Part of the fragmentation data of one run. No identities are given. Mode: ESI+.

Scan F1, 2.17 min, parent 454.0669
105.9811|118
134.1014|107
154.0448|121
166.0397|105
212.1399|121
228.0574|107
255.0532|1000
256.0545|198
259.0538|123
270.0663|142
295.9443|118
314.9396|116
356.0982|175
396.1716|107

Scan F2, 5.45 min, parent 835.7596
129.1028|262
171.1105|262
203.0998|1000
331.1984|160
354.2162|255
376.2142|151
404.0011|157
430.2651|295
456.7653|281
558.3232|164
581.8375|160
639.8870|184
671.4069|157
799.4710|157

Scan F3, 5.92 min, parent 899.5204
101.0705|111
135.0040|139
143.1228|118
181.8607|109
229.1540|1000
231.1650|109
353.1959|114
386.1971|121
471.2589|123
499.2813|114
585.3175|188
600.3190|137
698.4070|140
804.3926|118

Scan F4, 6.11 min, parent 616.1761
120.0842|76
200.1310|56
324.9744|57
355.0474|59
383.3232|61
437.1913|57
438.1985|60
439.1979|63
498.1544|67
543.1350|88
557.1599|357
558.1619|149
614.1744|133
616.1743|1000

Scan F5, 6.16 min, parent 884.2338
103.8878|82
147.0751|138
167.0780|82
261.1244|86
277.1428|88
339.2438|83
341.1459|282
358.1712|1000
359.1711|248
373.1983|82
468.3074|166
471.2259|79
471.2703|110
727.3641|79

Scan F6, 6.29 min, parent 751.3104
130.0828|64
157.1072|59
200.1394|60
244.1594|64
245.1078|59
337.1030|506
338.1120|70
437.1107|63
437.1913|1000
437.2731|58
438.1953|245
439.2021|117
510.2943|64
564.3347|60

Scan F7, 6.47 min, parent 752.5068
214.1196|98
293.1165|94
335.2246|258
337.1022|393
338.2343|95
338.3022|612
339.3058|124
437.1916|1000
438.1940|260
439.2158|137
467.3634|131
587.8187|94
606.1200|99
679.1845|89

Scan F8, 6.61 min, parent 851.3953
155.0086|70
175.0308|69
184.0696|72
374.1657|76
436.0874|72
437.1904|1000
438.1911|550
439.2003|147
542.3183|70
549.3607|70
552.9029|73
675.9649|75
702.4550|71
763.3094|72

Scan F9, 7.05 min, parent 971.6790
104.1067|209
232.0681|204
444.2974|182
464.3130|913
465.3188|177
486.2957|239
506.3614|206
508.2795|385
508.3773|1000
509.3801|754
510.3558|555
530.3643|221
532.3555|224
555.2548|224

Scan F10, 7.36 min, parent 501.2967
121.0631|38
145.9947|58
165.0898|69
209.1161|40
291.2292|64
327.2843|50
335.2556|57
341.3020|138
359.2029|95
443.2491|190
444.2482|39
461.2633|1000
461.3159|78
462.2622|169

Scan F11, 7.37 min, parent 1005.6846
104.1076|99
184.0707|75
341.3001|57
421.2765|33
464.3068|31
482.3237|169
483.3224|51
504.3003|36
506.3617|34
524.3700|1000
525.3729|357
526.2853|110
526.3705|29
546.3525|71

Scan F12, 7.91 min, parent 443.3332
91.0495|131
142.0477|100
144.0902|91
146.1137|126
154.0450|87
165.0543|105
197.1360|115
237.1132|86
244.1751|86
261.1317|86
299.1613|91
326.0039|100
351.0993|96
443.3347|1000

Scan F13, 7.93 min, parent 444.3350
132.0853|193
135.0053|204
136.9272|278
149.0211|324
171.1314|290
206.0290|341
226.0387|341
274.1031|222
277.0998|295
342.1683|329
356.9378|358
442.3004|250
442.6810|222
444.3317|1000

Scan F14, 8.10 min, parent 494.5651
63.8909|150
81.0693|134
104.1062|181
139.0383|154
184.0821|163
211.0415|126
251.0446|123
271.3164|119
298.3094|167
315.0074|139
337.0984|126
353.2709|121
427.2794|126
494.5638|1000

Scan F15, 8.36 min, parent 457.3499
111.0818|118
135.0056|126
136.9435|124
202.1582|135
262.1316|122
271.1393|112
273.9782|110
283.2055|122
337.1929|104
339.3318|116
357.3099|143
363.2945|104
373.2041|104
457.3473|1000

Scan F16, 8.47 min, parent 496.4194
98.9808|74
133.0865|75
140.0681|60
151.0372|57
163.1111|72
168.0377|54
184.0725|56
322.3463|242
323.3439|138
340.3582|61
355.1671|56
364.1776|56
364.8342|59
494.5631|1000

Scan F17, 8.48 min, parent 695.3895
101.0924|120
120.0842|113
144.0376|127
166.0963|208
184.0728|479
258.1684|122
289.1646|102
338.1023|108
380.2545|124
463.2291|129
597.1862|106
636.4672|117
639.4397|113
695.3917|1000

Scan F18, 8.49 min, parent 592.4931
88.0739|129
104.1051|322
119.0835|131
166.0850|143
184.0755|204
184.1178|122
221.1192|136
298.3091|662
299.3120|397
315.0880|115
321.2033|227
322.1957|116
589.4242|208
592.4880|1000

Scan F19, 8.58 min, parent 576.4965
146.9801|151
167.0293|153
219.1719|443
236.9848|138
237.1103|181
258.1591|140
264.2627|236
298.3075|1000
298.3581|138
299.3141|314
325.2103|177
477.2786|148
522.3509|146
576.4965|908

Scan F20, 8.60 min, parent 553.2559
133.0999|142
185.8909|154
196.0658|145
211.1108|147
217.1996|164
221.1344|154
224.0201|157
233.0262|133
310.1711|157
327.1933|128
471.2740|137
484.5461|147
493.3419|166
553.2557|1000

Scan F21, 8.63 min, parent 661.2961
109.1004|52
184.0707|116
185.1625|51
256.0522|49
263.1371|51
335.2163|151
357.1149|49
382.2114|49
391.1729|62
409.2291|48
421.2561|51
529.3029|68
659.2866|1000
661.2908|99

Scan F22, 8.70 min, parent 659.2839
81.0675|145
91.0552|145
163.1469|138
177.1096|140
256.1571|163
262.9628|145
276.1808|236
335.2175|156
351.2256|895
357.1297|149
369.1419|142
516.5017|145
583.2363|140
659.2835|1000

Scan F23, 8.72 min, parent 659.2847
166.1210|79
184.0730|67
251.2838|72
350.1278|65
351.2268|1000
352.2290|220
352.2730|72
353.2333|88
354.3588|68
356.1685|84
473.3475|67
501.2281|67
590.3615|70
659.2900|223

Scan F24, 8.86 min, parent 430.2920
95.0823|120
100.0418|122
107.0481|134
113.0705|124
123.0795|194
151.1448|145
210.0807|127
211.0817|141
235.0879|122
245.1171|120
318.1655|650
374.2467|138
375.2049|150
430.2915|1000

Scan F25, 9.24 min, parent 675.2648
124.9987|49
139.0995|48
184.0721|1000
185.0775|95
231.1610|49
234.8266|49
263.9604|46
293.9584|49
330.9841|47
407.1429|120
503.3054|65
592.4416|48
673.5372|74
675.2712|154

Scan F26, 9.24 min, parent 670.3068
65.0547|124
133.0841|150
169.1250|154
184.0715|1000
283.2605|150
329.0916|144
339.3401|128
510.0982|140
541.1507|331
544.4996|126
597.2162|184
653.2787|577
654.2851|132
667.5164|124

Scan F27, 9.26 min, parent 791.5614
184.0726|1000
186.0778|115
294.1731|68
333.2191|82
592.3676|89
605.5491|142
725.5643|160
731.4947|75
787.5886|81
788.5564|78
788.6096|226
789.5520|106
789.6234|106
791.5655|168

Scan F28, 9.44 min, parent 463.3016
111.0650|78
111.1153|104
141.0524|141
159.0618|91
228.2258|97
233.0320|91
235.2068|84
270.2496|87
303.1180|100
351.1774|229
352.1816|79
407.2426|137
420.2117|81
463.3016|1000

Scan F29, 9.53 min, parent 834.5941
95.0871|129
128.0975|142
184.0723|646
236.2338|229
264.2675|531
265.2680|192
283.1221|118
474.4687|277
475.4644|159
492.4778|1000
493.4818|375
552.9692|119
725.5402|146
816.5903|212

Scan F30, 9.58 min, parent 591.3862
177.0913|53
184.0705|105
195.0956|53
209.0738|58
211.0850|68
310.3076|58
367.1350|124
373.3941|55
461.2508|62
479.2606|241
480.2590|52
481.2679|72
588.5500|74
591.3842|1000

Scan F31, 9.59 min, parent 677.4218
96.0912|93
184.0738|229
188.0711|101
261.0813|150
279.0852|125
297.0919|258
298.0982|154
355.1567|95
504.1213|97
505.2749|172
562.3445|115
617.4015|395
618.4008|150
677.4236|1000

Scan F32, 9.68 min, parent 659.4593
177.0858|93
210.1183|93
250.2513|95
253.1181|88
333.1376|92
336.2010|148
353.2009|265
381.2688|128
478.3172|105
548.3403|105
599.4378|277
643.2842|316
644.2974|225
659.4592|1000

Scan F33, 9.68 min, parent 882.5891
104.1069|84
132.1018|92
184.0750|161
241.1960|89
303.9876|88
305.9798|160
309.9854|95
314.2738|102
499.1563|108
725.5562|89
787.7964|89
880.0319|91
880.4807|91
882.5900|1000

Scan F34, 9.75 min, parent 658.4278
246.1496|64
256.1295|77
274.1394|121
292.1508|261
310.1660|134
312.1677|62
352.1729|72
426.2518|111
486.2802|176
546.3105|92
598.4099|94
599.4269|129
599.4838|59
658.4290|1000

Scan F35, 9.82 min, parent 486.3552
90.9794|67
149.0611|74
160.1043|64
167.0681|97
179.0650|71
212.1231|62
223.1137|74
262.1051|92
264.2639|64
361.1867|83
374.2302|540
374.2920|61
375.2312|304
486.3551|1000

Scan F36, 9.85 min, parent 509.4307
106.0880|558
115.0902|483
124.9362|583
129.9858|633
167.1917|483
217.1913|491
254.2428|491
258.8118|567
269.2482|800
270.3122|842
324.2700|600
453.3365|558
492.5509|1000
507.3601|683

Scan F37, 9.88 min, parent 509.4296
113.0857|677
161.9914|646
176.1060|768
194.1224|626
204.1165|798
242.2813|1000
254.2789|727
270.2752|656
305.2477|616
364.8012|646
380.7442|677
492.5333|697
494.5452|636
507.3210|838

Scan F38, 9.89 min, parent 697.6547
101.0605|30
125.0047|29
155.1820|39
184.0733|114
185.0731|31
226.9273|29
231.1029|30
287.0928|38
314.1185|31
323.1080|61
324.1042|48
341.1162|45
360.3216|1000
361.3268|229

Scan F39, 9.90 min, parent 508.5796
121.0622|79
133.0837|85
154.1461|81
162.0442|102
167.9323|88
168.0379|120
171.0769|111
257.3036|75
263.9178|85
381.3448|81
492.5471|98
506.3707|83
506.5695|108
508.5791|1000

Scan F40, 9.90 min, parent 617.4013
155.0657|148
162.0492|157
219.0726|168
281.0918|155
393.1539|168
394.1527|142
453.1614|142
485.1759|140
505.2728|321
506.2803|199
507.2677|140
574.8961|164
615.5831|282
617.4003|1000

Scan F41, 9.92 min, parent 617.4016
167.0712|132
223.0539|144
235.0941|132
246.1172|121
249.1141|128
270.9266|125
281.0918|119
305.1752|123
389.4427|134
393.1515|151
505.2655|285
615.4788|155
615.5766|264
617.4006|1000

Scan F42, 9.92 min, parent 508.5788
113.1319|72
134.0280|82
139.0593|69
150.1469|68
157.2069|73
191.1806|68
194.0139|80
256.2978|117
284.3240|87
339.2732|72
462.5493|81
492.5462|125
493.5551|90
508.5808|1000

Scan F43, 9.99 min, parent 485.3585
80.9454|138
82.9396|117
92.0652|129
184.8902|160
189.0262|119
230.1580|123
263.0896|158
319.1401|224
375.2091|333
402.1615|127
427.3200|117
431.2783|172
482.5348|207
485.3592|1000

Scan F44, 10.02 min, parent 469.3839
103.9831|58
107.9654|74
209.1569|62
214.2119|135
242.2480|100
243.2534|64
256.0966|70
269.0811|74
287.1859|80
466.3453|60
466.4978|176
467.4978|266
467.5400|100
469.3832|1000

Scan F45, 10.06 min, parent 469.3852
218.8786|29
242.2468|23
271.0511|24
285.1393|23
366.3400|27
381.9936|23
388.6861|23
394.3543|27
430.0739|32
466.4977|79
467.4873|32
467.5209|28
467.7159|23
469.3855|1000

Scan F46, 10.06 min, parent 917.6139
259.1679|150
415.1740|683
416.1729|199
471.2363|348
527.2994|1000
528.3071|282
563.2315|199
581.2359|193
582.2351|246
619.2908|316
637.3016|278
675.3459|250
693.3668|235
732.4149|152

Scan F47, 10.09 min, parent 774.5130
164.0129|146
184.0725|855
185.0732|181
259.0991|119
277.1093|106
295.1159|392
334.1647|181
335.1756|123
338.1357|169
631.4975|141
714.4940|154
715.5041|127
772.4973|243
774.5135|1000

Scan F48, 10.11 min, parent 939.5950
415.1734|107
416.1755|121
471.2343|100
472.2386|147
527.2949|188
528.3008|220
530.3110|106
581.2494|98
638.2993|231
639.3001|162
694.3666|202
749.4230|133
751.4279|123
939.5930|1000

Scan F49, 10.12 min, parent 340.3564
81.0729|102
88.0751|232
88.0957|112
124.0885|107
170.1033|151
225.0715|91
238.1276|89
271.3228|89
280.1262|87
299.1579|107
312.3279|102
328.1432|91
337.0398|89
340.3553|1000

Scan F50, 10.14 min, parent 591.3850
104.1100|322
167.0696|188
195.0703|183
211.0576|462
213.0752|491
226.0869|172
335.2199|223
337.2700|205
367.1378|167
419.2432|357
479.2627|217
480.2562|400
481.2763|286
591.3873|1000

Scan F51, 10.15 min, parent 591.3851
104.1115|211
125.0037|225
211.0598|578
213.0747|818
295.8935|202
310.3107|257
323.2281|214
419.2343|396
479.2578|474
531.2390|220
531.3707|399
588.5563|223
589.4088|587
591.3899|1000

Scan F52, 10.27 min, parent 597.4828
161.0578|108
179.0698|223
190.1230|101
192.1378|104
197.0786|87
207.0643|351
225.0755|1000
236.1301|82
262.1055|147
264.1216|412
265.1241|111
281.1400|140
282.1338|101
488.2996|86

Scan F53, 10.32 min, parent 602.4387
133.0620|130
151.0744|152
207.0643|355
225.0755|1000
227.0836|109
281.1374|217
337.1982|164
433.2524|129
488.2939|126
490.3128|307
493.2743|107
545.3781|185
600.4213|215
602.4375|708

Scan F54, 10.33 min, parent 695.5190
173.0566|100
228.1389|51
247.1407|56
256.1326|108
274.1428|133
275.1214|48
292.1501|91
302.1374|107
303.1438|55
320.1476|1000
321.1533|193
339.1591|65
376.2127|60
394.2178|69

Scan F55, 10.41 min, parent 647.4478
95.0299|111
106.0733|81
150.1079|72
153.0743|81
232.1709|107
244.8370|76
283.2690|87
311.0748|117
391.2414|90
415.9639|77
535.3248|168
552.2957|90
567.8726|82
647.4462|1000

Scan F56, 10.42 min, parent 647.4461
163.0729|80
170.1262|75
178.1159|81
200.9527|85
255.0704|125
282.2724|73
316.1082|98
352.7618|73
423.1949|118
535.3210|279
537.3258|106
591.5005|78
645.5359|99
647.4476|1000

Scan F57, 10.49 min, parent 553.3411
244.8347|137
250.0507|139
308.1164|139
346.8999|149
387.2382|131
422.3306|131
423.8149|168
441.2371|133
442.2197|168
497.2788|1000
497.3603|133
498.2808|463
550.6320|282
551.6317|429

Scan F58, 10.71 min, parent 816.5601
281.0984|538
283.1181|437
323.1129|588
361.1590|442
362.1571|548
363.1586|498
379.1755|739
380.1569|422
436.2368|427
756.5285|427
759.4829|583
813.5706|467
814.5513|513
816.5631|1000

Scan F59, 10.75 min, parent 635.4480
135.0021|85
175.1099|95
232.0348|87
243.0736|133
244.8496|91
280.1428|99
283.1822|89
409.1776|208
521.3060|130
522.3099|95
523.3165|207
633.1670|95
633.4373|768
635.4454|1000

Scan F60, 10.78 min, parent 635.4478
90.9813|112
97.0816|105
175.1205|127
256.8194|115
257.2497|115
409.1754|113
409.2291|103
469.3512|117
471.0022|115
521.3103|305
523.3251|214
579.3906|108
633.4292|638
635.4490|1000

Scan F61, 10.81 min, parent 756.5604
117.0905|129
159.1322|125
184.0732|1000
185.0727|191
216.9245|189
218.9199|155
233.1841|127
275.1348|135
279.0879|275
297.0996|180
323.1112|127
330.9981|136
353.1527|151
591.4251|131

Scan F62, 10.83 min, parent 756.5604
86.0940|98
175.1443|91
179.1847|96
184.0723|1000
185.0780|237
216.9228|119
279.0870|121
295.8855|100
297.0965|149
297.2803|101
313.0910|109
315.9573|104
335.2250|109
422.7632|89

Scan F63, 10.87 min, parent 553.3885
99.0463|70
124.0833|124
126.0829|76
155.9608|74
163.0048|84
215.9095|70
216.9221|109
263.1972|91
301.0660|74
313.1796|1000
314.1819|256
550.6249|223
551.6373|211
553.3869|243

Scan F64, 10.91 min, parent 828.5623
169.0961|160
184.0711|202
243.0995|158
260.1624|181
277.1106|158
297.1313|189
328.2115|171
332.1428|295
334.1659|825
335.1652|248
718.4462|171
768.4805|158
768.5729|187
828.5645|1000

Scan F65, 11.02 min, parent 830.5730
97.1012|91
115.0515|110
124.0885|129
158.9642|138
206.8912|144
295.1161|117
334.1643|160
352.1727|144
392.1704|104
392.7950|83
421.8112|88
769.4839|117
828.5647|213
830.5745|1000

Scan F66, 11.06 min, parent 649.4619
211.0578|70
213.0748|297
214.0806|73
216.9250|77
231.0870|72
439.7120|53
477.3155|69
535.3213|189
536.3293|92
537.3382|121
589.4412|160
590.4421|57
647.4477|1000
649.4608|799

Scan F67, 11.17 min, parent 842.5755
86.0958|104
218.9227|164
297.0953|251
300.1560|102
309.1351|125
310.1303|115
319.1730|107
346.1632|219
365.1758|194
461.1996|112
531.7983|104
653.6951|117
782.5633|115
842.5739|1000

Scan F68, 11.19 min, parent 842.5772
87.0467|96
124.0842|85
160.0842|86
161.0540|90
186.9795|83
259.0641|85
309.1353|137
318.1733|124
346.1589|366
364.1721|116
400.7363|104
661.6029|85
782.5690|92
842.5735|1000

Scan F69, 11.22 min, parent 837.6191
210.0577|157
216.9289|168
226.9480|177
300.1960|174
318.1713|220
328.1492|253
330.9941|170
346.1643|826
347.1693|323
347.8513|172
364.1743|1000
365.1747|534
388.9055|163
833.6002|155

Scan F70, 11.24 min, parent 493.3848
85.0989|188
104.0047|183
162.0509|313
171.9569|183
184.0738|231
184.8825|194
190.0197|178
198.8816|170
240.1627|170
269.1337|361
322.9172|183
381.2576|937
382.2655|528
493.3870|1000

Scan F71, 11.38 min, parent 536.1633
149.0461|113
167.0546|163
250.2510|166
262.2523|1000
263.2561|152
280.2610|177
299.0609|525
300.0610|125
301.0554|131
359.0273|150
415.0321|228
416.0359|120
503.1090|147
518.4911|147

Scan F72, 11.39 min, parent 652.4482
110.0971|116
133.0708|130
190.1225|151
207.0665|165
225.0728|1000
234.1075|156
262.1062|186
263.1055|119
264.1219|323
280.1194|133
282.1315|140
337.1953|159
495.2654|184
551.3253|123

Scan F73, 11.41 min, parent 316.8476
82.9471|430
104.0078|361
107.0875|348
150.0602|475
166.0958|279
182.8895|418
212.1176|279
213.1103|374
214.0852|354
215.0899|354
256.1201|1000
278.1394|342
314.3553|304
315.1597|329

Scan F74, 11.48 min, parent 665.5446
121.0657|233
174.1257|198
177.1303|109
202.1219|175
204.1348|712
205.1485|110
248.1261|167
250.1414|192
266.1397|126
269.1756|107
276.1223|1000
277.1282|238
294.1319|230
662.4644|202

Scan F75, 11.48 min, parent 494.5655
81.0711|91
124.0441|89
148.1125|77
149.1328|81
193.9890|94
237.2357|67
252.0564|80
270.3163|124
313.1926|70
365.2258|136
422.4847|80
486.4335|72
491.9869|67
494.5607|1000

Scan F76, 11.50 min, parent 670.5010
193.0873|41
233.1746|38
239.0892|58
276.1211|69
277.1298|63
334.1248|56
446.2506|81
494.9763|40
504.7186|39
531.0645|38
558.3768|223
559.3748|53
560.3779|74
670.5009|1000

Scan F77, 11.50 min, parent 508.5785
85.1007|48
236.2354|65
254.2910|47
256.2650|77
257.3080|57
258.2675|44
264.2633|49
268.3118|47
284.2925|86
321.0157|44
346.2031|46
404.2770|56
472.5085|46
508.5779|1000

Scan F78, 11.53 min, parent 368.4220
119.0820|127
131.0891|123
159.9581|106
184.8891|186
198.8590|137
202.0931|106
213.1134|201
216.1488|137
223.1310|159
251.1261|148
283.2623|106
307.9863|169
313.1736|112
368.4241|1000

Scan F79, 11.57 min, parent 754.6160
181.0459|317
184.0758|231
207.0598|141
209.0768|121
235.0593|247
242.9157|112
253.0693|1000
254.0732|186
255.0766|101
271.0767|245
309.2300|104
320.1447|141
321.1533|130
432.2618|122

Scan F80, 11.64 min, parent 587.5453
90.9792|171
139.1013|127
182.8941|127
216.9196|276
226.9522|173
242.9369|138
343.1101|169
418.2448|305
474.3110|722
474.3810|248
475.3069|238
530.3733|263
531.3727|157
587.5475|1000

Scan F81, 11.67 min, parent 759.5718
87.0426|121
184.0709|568
216.9185|176
218.9172|231
226.9492|231
267.9991|153
289.9017|128
355.0652|124
371.0965|130
645.4448|131
646.4573|256
756.5466|128
757.5697|767
759.5692|1000

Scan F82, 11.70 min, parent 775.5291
121.1081|94
194.8788|118
216.9250|91
218.9196|100
267.0815|101
298.1169|95
352.8875|151
382.1606|91
426.7450|95
453.8473|100
472.2754|95
610.4982|94
722.9086|92
775.5320|1000

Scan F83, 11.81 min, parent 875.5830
83.0917|146
113.0577|150
157.1169|139
305.0992|141
323.1052|154
324.1574|133
447.2218|146
812.4800|130
816.5795|137
854.9704|133
871.6187|156
872.6204|352
873.6235|272
875.5865|1000

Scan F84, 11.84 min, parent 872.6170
208.1144|98
226.9542|99
305.0988|255
323.1119|1000
324.1147|231
325.1177|111
371.2223|93
379.1744|164
380.1848|89
397.1928|170
398.1900|122
509.3228|218
870.6284|114
872.6185|315

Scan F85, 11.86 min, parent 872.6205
277.1097|277
305.1028|355
323.1129|1000
324.1172|344
341.1227|299
371.1994|243
379.1738|268
380.1682|207
397.1823|274
437.2312|235
439.2663|218
509.3092|215
870.5963|436
872.6183|902

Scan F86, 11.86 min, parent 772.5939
216.9211|454
223.1103|351
229.9469|371
249.0702|576
265.0706|590
267.0878|1000
268.0893|424
279.0822|488
285.0936|858
325.0965|385
341.1695|551
345.1941|342
369.2066|439
381.1572|390

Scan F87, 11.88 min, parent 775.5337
162.0545|178
189.1661|172
226.9516|202
254.1473|193
267.0863|605
269.0846|202
286.0971|193
315.3004|190
341.1537|214
360.7608|211
478.7698|181
599.4583|205
638.4862|205
775.5288|1000

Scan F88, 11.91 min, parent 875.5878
175.1130|84
269.2481|85
281.0860|92
287.0985|85
296.1166|102
305.0956|142
323.1139|344
324.1178|171
325.1225|75
441.3493|89
806.5789|79
872.6150|422
873.6229|208
875.5879|1000

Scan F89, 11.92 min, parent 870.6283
158.9595|114
259.0979|92
277.1022|108
289.9741|93
305.1010|163
323.1107|1000
324.1118|157
341.1155|124
360.1424|108
362.1622|329
380.1742|282
397.1818|127
456.8563|95
509.3108|175

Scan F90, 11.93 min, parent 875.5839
230.9834|89
231.1033|88
323.1122|195
324.1153|167
345.7748|103
540.1011|89
556.4016|95
597.4256|86
606.8990|91
613.8536|85
816.5660|99
872.6193|275
873.6195|319
875.5823|1000

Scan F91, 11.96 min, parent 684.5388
82.9488|122
149.0591|194
177.0534|153
191.0188|122
195.0646|185
221.0455|233
239.0541|1000
257.0661|307
295.1144|247
313.1269|206
314.1278|182
351.1781|158
425.3013|139
682.5100|144

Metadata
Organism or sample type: Homo sapiens
Acquired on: maXis
Preparation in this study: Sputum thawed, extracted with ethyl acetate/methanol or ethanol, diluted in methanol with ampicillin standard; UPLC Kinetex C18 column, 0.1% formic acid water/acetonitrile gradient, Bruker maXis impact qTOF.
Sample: method: C18 reversed-phase, positive ESI, maXis qTOF; material: sputum
Data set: Cross Sectional CF Sputum Samples
